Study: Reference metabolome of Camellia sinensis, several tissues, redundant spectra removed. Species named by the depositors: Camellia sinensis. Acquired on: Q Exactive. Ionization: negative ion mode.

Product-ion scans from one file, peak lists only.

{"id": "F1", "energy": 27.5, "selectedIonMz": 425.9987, "ions": [[346.0536, 44], [345.0516, 11], [344.0488, 100], [331.0300, 25], [330.0275, 11], [329.0253, 59], [316.0064, 22], [315.0045, 10], [314.0019, 52], [312.9985, 9], [300.9827, 14], [298.9785, 32], [297.9751, 7], [286.0069, 10]]}

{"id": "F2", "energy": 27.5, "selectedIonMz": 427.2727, "ions": [[427.2758, 96], [415.8103, 17], [348.3000, 16], [168.0808, 14], [163.0287, 14], [59.0138, 100]]}

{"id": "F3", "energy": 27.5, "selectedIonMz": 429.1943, "ions": [[429.1947, 6], [172.9544, 5], [116.9286, 6], [116.9208, 4], [115.9206, 100], [100.9335, 3], [99.9257, 5]]}

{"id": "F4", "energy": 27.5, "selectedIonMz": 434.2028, "ions": [[61.9883, 100]]}

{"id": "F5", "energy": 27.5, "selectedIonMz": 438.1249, "ions": [[96.9601, 13], [61.9882, 100]]}

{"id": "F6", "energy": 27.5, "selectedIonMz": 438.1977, "ions": [[409.2259, 5], [359.0404, 9], [344.0170, 5], [328.9935, 5], [313.9703, 3], [96.9601, 19], [79.9573, 3], [61.9883, 100]]}

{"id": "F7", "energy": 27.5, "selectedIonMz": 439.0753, "ions": [[96.9601, 100], [78.9589, 4]]}

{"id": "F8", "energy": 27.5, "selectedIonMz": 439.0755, "ions": [[96.9601, 100], [79.9572, 2], [78.9590, 5], [69.3272, 2]]}

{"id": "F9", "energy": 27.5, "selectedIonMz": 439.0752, "ions": [[96.9601, 100], [79.9573, 2], [78.9589, 4]]}

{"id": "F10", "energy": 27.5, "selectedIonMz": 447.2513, "ions": [[447.2512, 10], [280.2359, 8], [279.2326, 100], [243.0175, 5], [226.0074, 3], [225.0074, 46], [208.9760, 22], [185.0219, 4], [110.9852, 3], [78.9590, 5], [59.0137, 7]]}

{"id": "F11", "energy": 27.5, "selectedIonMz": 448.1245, "ions": [[61.9883, 100]]}

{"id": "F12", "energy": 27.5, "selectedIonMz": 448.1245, "ions": [[61.9883, 100]]}

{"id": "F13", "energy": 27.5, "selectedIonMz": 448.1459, "ions": [[287.1401, 4], [287.0561, 9], [286.0435, 4], [151.0036, 11], [135.0452, 8], [61.9883, 100], [59.0138, 6]]}

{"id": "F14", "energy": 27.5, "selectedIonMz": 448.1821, "ions": [[388.2050, 3], [285.0363, 3], [256.0339, 3], [228.0387, 2], [155.1079, 2], [101.0243, 2], [89.0244, 2], [85.0295, 2], [71.0139, 4], [61.9883, 100], [60.0171, 3], [59.0138, 36]]}

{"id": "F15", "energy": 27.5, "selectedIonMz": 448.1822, "ions": [[96.9601, 4], [61.9883, 100], [59.0138, 22]]}

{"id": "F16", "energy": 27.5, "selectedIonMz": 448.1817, "ions": [[388.2056, 2], [285.0359, 3], [256.0336, 3], [228.0382, 2], [61.9883, 100], [59.0138, 17]]}

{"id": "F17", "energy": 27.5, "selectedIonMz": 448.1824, "ions": [[388.2059, 5], [269.0453, 3], [259.0612, 2], [125.0245, 3], [89.0244, 3], [71.0138, 3], [61.9883, 100], [59.0138, 9]]}

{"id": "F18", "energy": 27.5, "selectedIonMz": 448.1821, "ions": [[389.2180, 3], [388.2058, 5], [89.0244, 2], [71.0138, 2], [61.9883, 100], [59.0138, 8]]}

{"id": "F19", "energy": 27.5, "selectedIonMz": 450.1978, "ions": [[288.0602, 2], [151.0038, 2], [61.9883, 100], [59.0138, 3]]}

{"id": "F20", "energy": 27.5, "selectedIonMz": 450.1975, "ions": [[61.9883, 100]]}

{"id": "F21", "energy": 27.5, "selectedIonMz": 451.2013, "ions": [[169.0143, 7], [125.0244, 5], [61.9883, 100], [59.0137, 2]]}

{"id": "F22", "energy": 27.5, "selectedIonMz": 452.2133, "ions": [[96.9601, 6], [61.9883, 100], [59.0137, 2]]}

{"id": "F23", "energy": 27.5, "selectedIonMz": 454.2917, "ions": [[61.9883, 100]]}

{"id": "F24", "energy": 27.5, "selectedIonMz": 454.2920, "ions": [[61.9883, 100]]}

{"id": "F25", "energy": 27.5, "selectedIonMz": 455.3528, "ions": [[455.3527, 100]]}

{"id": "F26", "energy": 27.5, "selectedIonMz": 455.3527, "ions": [[455.3524, 100], [407.3310, 1]]}

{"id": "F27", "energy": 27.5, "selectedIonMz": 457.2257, "ions": [[457.2259, 6], [172.9545, 5], [116.9286, 6], [116.9208, 3], [115.9207, 100], [100.9335, 4], [99.9258, 5]]}

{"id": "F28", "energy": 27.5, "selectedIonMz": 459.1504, "ions": [[459.1484, 100], [323.1345, 11], [255.0508, 78], [209.0456, 5], [195.0297, 93], [153.0193, 51], [152.0114, 21], [109.0295, 30], [101.0244, 5], [96.9602, 9], [89.0244, 9], [71.0138, 9], [61.9882, 5], [59.0137, 25]]}

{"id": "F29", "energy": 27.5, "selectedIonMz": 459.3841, "ions": [[459.3842, 100], [69.8558, 1], [57.0344, 1]]}

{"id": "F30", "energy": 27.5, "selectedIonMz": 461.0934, "ions": [[461.0918, 100], [331.0664, 3], [271.0457, 49], [211.0246, 39], [169.0141, 42], [168.0062, 9], [151.0035, 3], [125.0244, 27], [123.0089, 6], [107.0139, 4], [101.0243, 4], [89.0244, 6], [71.0138, 7], [59.0138, 14]]}
